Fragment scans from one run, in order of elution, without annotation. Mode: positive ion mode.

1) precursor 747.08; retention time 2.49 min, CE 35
363.831	999

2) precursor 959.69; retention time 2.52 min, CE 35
555.309	999
565.570	557
582.768	471
831.154	471

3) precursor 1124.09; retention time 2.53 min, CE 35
562.131	999
1080.377	813

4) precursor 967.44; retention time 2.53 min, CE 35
850.518	999
962.055	316

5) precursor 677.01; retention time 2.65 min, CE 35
183.456	999
528.279	378

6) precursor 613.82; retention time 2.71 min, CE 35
267.261	670
526.808	999

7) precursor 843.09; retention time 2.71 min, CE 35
237.333	246
290.378	999

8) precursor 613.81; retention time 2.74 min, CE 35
382.844	225
423.167	999

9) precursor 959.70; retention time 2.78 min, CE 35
268.973	999

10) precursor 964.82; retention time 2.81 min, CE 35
388.410	999
809.589	519
941.428	163

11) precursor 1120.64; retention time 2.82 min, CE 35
427.258	999
774.369	764

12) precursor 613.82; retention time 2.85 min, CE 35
514.608	999

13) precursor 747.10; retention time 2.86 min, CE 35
196.879	919
467.032	999
533.268	688

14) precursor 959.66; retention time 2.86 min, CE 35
702.495	999

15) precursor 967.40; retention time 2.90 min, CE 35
371.008	583
527.159	999

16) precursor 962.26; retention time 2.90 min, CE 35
325.207	999

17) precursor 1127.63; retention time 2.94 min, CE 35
468.938	417
641.045	535
680.038	990
933.308	999

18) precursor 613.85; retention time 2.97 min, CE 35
435.541	999

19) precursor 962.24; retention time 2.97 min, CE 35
518.334	999

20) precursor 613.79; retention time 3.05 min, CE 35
169.599	999
537.635	834

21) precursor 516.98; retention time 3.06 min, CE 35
199.501	999

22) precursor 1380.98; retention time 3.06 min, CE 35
651.955	509
763.623	999
971.706	275
1178.263	232

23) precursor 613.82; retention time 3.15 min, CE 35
366.168	628
388.209	477
545.941	999

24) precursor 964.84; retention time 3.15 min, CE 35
304.819	999

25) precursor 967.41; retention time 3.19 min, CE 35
440.414	999
739.904	892

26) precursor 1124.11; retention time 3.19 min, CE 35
401.270	139
589.023	111
1022.186	999

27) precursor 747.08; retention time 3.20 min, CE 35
347.641	999

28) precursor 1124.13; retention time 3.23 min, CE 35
709.419	499
953.497	999

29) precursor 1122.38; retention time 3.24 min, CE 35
380.005	999

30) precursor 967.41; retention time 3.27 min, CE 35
379.582	999

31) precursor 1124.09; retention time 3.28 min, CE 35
843.043	999

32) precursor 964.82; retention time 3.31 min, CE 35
353.256	271
652.034	999

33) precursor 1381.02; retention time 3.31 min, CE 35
945.985	999

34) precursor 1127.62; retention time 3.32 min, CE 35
817.868	999

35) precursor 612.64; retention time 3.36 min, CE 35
447.583	999

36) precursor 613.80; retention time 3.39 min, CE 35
239.050	831
360.691	999
411.761	920

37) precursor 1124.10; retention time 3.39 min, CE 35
454.168	999

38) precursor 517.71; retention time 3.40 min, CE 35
232.419	417
262.991	999

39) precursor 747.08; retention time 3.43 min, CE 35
424.985	999

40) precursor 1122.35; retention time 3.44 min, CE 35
416.867	378
540.574	504
664.350	999
1070.061	621

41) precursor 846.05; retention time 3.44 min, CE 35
227.439	414
494.879	381
781.876	999

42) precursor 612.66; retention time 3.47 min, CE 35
280.486	999

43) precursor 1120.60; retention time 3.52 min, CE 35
535.797	154
551.251	764
967.037	999

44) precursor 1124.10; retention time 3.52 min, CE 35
310.025	999
477.648	539
995.603	430

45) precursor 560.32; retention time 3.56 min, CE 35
301.357	999
331.257	296

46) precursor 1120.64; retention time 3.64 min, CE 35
385.788	999
595.356	578

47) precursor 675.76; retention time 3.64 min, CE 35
415.888	154
645.112	999

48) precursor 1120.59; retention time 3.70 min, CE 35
578.626	919
589.512	999

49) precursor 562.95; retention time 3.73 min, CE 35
248.046	999
530.281	794

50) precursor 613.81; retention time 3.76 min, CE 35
298.493	433
331.851	999

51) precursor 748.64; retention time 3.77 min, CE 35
275.275	439
597.332	999

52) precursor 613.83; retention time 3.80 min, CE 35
584.683	999

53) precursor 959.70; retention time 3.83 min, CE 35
458.174	911
556.631	587
590.383	999

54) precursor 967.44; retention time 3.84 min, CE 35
928.600	999

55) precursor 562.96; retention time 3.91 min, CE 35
287.153	504
476.013	999
530.400	576

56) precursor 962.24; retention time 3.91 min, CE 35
384.066	999

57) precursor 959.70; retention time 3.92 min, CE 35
388.707	433
455.748	999
813.393	304
946.048	578

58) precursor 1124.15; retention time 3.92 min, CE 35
615.611	662
1020.940	999

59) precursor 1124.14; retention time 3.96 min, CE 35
417.474	999
461.692	885
873.707	655
915.627	517

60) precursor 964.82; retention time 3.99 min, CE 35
410.945	225
766.161	999

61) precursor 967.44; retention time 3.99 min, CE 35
390.206	999

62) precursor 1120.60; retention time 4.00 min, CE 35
811.082	999

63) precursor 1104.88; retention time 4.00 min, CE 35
855.633	999

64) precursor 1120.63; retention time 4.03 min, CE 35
773.702	363
885.158	999
925.672	705

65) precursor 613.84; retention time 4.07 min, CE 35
195.286	342
231.000	999

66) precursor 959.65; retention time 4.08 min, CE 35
473.089	999

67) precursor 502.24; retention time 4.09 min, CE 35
202.995	86
284.134	999
289.879	102
416.705	75

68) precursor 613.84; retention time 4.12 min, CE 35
394.822	999
467.635	174

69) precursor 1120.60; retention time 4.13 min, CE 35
1020.888	999

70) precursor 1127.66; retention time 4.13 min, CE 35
511.662	999

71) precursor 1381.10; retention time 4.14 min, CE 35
785.942	934
1237.792	999

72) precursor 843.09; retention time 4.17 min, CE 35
679.624	999

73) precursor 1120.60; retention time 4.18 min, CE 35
805.906	999

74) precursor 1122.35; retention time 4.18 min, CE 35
673.008	516
689.802	999

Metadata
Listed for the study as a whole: food metagenome, blank sample
Acquired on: LTQ-FT (Thermo Fisher Scientific)
Sample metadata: food: Cheeses (processed); organism: food metagenome
Study: Untargeted metabolome analysis of foods using LC-MS (1)
Repository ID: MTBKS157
